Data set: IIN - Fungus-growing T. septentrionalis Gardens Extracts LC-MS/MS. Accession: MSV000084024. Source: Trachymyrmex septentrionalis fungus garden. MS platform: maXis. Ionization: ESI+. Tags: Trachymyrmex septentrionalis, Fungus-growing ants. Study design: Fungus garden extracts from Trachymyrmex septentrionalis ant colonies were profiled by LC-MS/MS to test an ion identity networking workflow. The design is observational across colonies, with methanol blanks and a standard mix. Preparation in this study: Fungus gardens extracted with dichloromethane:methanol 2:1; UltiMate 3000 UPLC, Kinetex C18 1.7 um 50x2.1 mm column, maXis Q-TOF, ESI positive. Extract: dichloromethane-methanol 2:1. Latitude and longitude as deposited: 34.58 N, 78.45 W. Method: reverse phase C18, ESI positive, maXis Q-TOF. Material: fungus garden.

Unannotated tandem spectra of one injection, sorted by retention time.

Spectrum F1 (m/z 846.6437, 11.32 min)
ProductMz: 266.115 281.101 370.179 604.382 605.430 735.561 744.581 844.095 844.608 846.646
Relative: 10 10 10 7 7 8 9 8 9 100

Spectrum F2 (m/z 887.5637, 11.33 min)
ProductMz: 257.107 516.262 531.231 548.263 575.264 592.283 827.540 827.722 885.551 887.560
Relative: 12 10 11 11 33 11 14 11 100 85

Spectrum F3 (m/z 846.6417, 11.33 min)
ProductMz: 169.996 246.984 523.323 544.373 566.240 611.032 764.222 843.565 844.054 844.577
Relative: 100 72 67 63 80 63 63 64 74 96

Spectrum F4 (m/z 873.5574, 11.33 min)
ProductMz: 313.322 377.149 522.214 535.233 536.233 594.237 595.261 596.261 831.647 873.558
Relative: 8 9 8 42 26 20 100 10 11 62

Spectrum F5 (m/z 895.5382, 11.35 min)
ProductMz: 158.965 541.222 542.218 543.238 577.321 617.242 618.239 619.235 702.977 895.526
Relative: 15 100 23 10 11 33 13 12 9 15

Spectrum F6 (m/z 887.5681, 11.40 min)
ProductMz: 575.214 575.262 575.297 576.266 591.262 593.272 607.247 827.534 885.552 887.568
Relative: 18 24 17 17 22 26 19 16 93 100

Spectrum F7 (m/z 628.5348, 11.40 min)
ProductMz: 148.968 304.229 349.236 350.238 423.100 587.312 625.268 625.363 625.528 626.574
Relative: 14 11 100 23 11 16 13 11 11 11

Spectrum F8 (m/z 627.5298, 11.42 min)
ProductMz: 313.028 317.215 349.117 349.228 350.237 393.075 429.135 624.045 625.341 627.526
Relative: 12 13 12 100 28 14 11 12 15 23

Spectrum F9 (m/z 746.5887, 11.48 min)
ProductMz: 195.003 299.260 678.606 679.533 679.603 680.615 743.501 744.172 744.516 746.588
Relative: 31 10 100 15 29 22 14 18 29 15

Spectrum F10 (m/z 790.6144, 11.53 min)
ProductMz: 116.046 176.993 484.036 658.414 722.632 723.619 723.662 724.087 753.520 788.212
Relative: 20 16 15 18 100 33 20 18 18 25

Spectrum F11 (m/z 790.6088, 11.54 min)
ProductMz: 420.266 476.409 549.488 614.465 722.531 722.626 723.623 724.629 787.529 787.867
Relative: 12 6 8 5 5 100 45 16 5 5

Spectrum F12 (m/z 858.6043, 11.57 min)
ProductMz: 113.062 557.009 633.520 722.205 722.627 723.624 724.618 792.627 812.545 854.611
Relative: 16 10 12 10 100 69 15 11 14 21

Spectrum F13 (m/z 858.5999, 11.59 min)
ProductMz: 271.118 381.274 420.266 445.340 471.367 722.628 723.634 724.623 724.660 856.369
Relative: 7 8 10 7 7 100 34 8 7 7

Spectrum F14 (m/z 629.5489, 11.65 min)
ProductMz: 283.263 286.026 319.225 351.249 352.256 353.255 389.236 596.486 627.546 629.551
Relative: 5 6 5 100 29 7 5 9 5 22

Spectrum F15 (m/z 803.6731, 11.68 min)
ProductMz: 163.070 177.162 622.034 661.993 737.528 759.436 777.858 784.083 801.590 803.671
Relative: 6 5 4 5 5 5 9 5 6 100

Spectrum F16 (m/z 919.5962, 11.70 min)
ProductMz: 443.259 515.266 516.255 581.281 584.366 593.256 640.290 640.387 641.303 642.313
Relative: 42 41 38 45 38 73 39 40 100 37

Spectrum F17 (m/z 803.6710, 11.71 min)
ProductMz: 126.986 184.073 402.224 536.413 728.566 734.514 739.287 746.581 783.596 803.675
Relative: 7 7 6 6 7 6 6 6 6 100

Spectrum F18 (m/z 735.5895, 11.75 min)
ProductMz: 139.113 194.985 225.003 267.268 426.310 480.217 551.910 731.624 733.498 735.593
Relative: 12 11 13 18 13 13 14 13 16 100

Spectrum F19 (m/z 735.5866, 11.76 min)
ProductMz: 186.978 195.001 207.102 419.243 449.313 501.019 545.377 733.579 733.907 735.592
Relative: 14 20 15 15 17 19 17 19 19 100

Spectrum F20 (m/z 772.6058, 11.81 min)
ProductMz: 114.881 162.046 373.179 671.955 704.616 705.623 705.779 706.656 726.605 769.610
Relative: 6 7 7 9 100 39 6 7 14 9

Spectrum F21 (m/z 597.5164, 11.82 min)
ProductMz: 97.096 269.244 283.268 319.223 320.214 321.241 329.002 331.015 514.274 540.508
Relative: 18 15 17 100 45 32 15 16 18 16

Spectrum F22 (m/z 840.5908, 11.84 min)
ProductMz: 345.224 390.255 568.202 583.409 704.621 705.624 706.599 726.598 774.636 776.993
Relative: 8 10 7 8 100 45 16 7 11 7

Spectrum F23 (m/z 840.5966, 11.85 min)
ProductMz: 183.812 250.019 321.062 325.203 596.964 693.408 704.605 705.600 706.542 773.508
Relative: 13 11 11 13 14 11 100 34 10 11

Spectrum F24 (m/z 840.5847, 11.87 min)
ProductMz: 101.070 248.041 393.283 704.608 705.632 705.695 706.608 726.601 806.551 836.613
Relative: 13 10 11 100 40 11 14 9 12 12

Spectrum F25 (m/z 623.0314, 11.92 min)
ProductMz: 186.968 331.950 365.190 393.968 475.985 477.986 539.999 541.004 558.018 623.027
Relative: 22 21 21 53 57 83 87 28 83 100

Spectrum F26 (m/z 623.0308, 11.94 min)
ProductMz: 142.938 233.017 274.921 289.940 351.958 414.961 477.988 539.999 558.023 623.028
Relative: 28 17 19 26 14 16 47 58 18 100

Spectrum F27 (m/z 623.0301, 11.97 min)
ProductMz: 229.910 285.204 353.949 413.020 415.985 475.984 477.978 540.007 558.017 623.028
Relative: 15 16 14 16 15 66 25 100 24 71

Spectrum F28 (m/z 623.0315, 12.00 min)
ProductMz: 136.148 173.079 217.106 393.962 456.001 458.004 477.997 539.999 541.017 623.031
Relative: 24 20 19 32 25 21 42 75 22 100

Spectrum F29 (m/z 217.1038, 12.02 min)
ProductMz: 162.098 174.106 183.095 217.104
Relative: 11 8 10 100

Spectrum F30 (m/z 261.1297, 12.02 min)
ProductMz: 132.988 138.916 187.999 215.920 261.128
Relative: 6 4 4 4 100
